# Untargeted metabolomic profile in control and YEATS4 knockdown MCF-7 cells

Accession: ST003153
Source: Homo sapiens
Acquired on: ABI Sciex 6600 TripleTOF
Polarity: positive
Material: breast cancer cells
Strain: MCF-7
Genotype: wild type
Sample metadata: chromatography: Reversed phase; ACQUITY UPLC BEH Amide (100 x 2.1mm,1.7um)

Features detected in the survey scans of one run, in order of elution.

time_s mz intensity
426 1006.513 2.7e3
426 420.179 2.7e3
426 328.070 2.2e3
426 244.174 1.7e3
426 95.063 1.6e3
426 266.052 1.5e3
427 245.066 1.2e4
427 302.075 7.9e3
427 175.125 5.5e3
427 1189.705 4.5e3
427 793.470 4.4e3
427 378.073 3.0e3
427 800.797 2.9e3
427 374.230 2.7e3
427 168.071 2.4e3
427 431.194 1.9e3
427 160.047 1.9e3
427 359.206 1.6e3
428 134.031 1.3e4
428 692.357 5.1e3
428 651.396 2.4e3
428 604.330 2.2e3
428 989.204 1.7e3
428 435.137 1.5e3
428 315.185 1.4e3
428 988.981 1.3e3
428 661.145 1.3e3
429 279.005 2.5e3
429 762.432 1.8e3
429 618.310 1.3e3
430 527.180 5.3e3
430 246.190 4.6e3
430 727.356 2.5e3
430 522.223 2.4e3
430 475.228 1.9e3
430 373.223 1.7e3
430 443.311 1.5e3
430 349.197 1.5e3
430 708.138 1.4e3
431 272.182 5.8e3
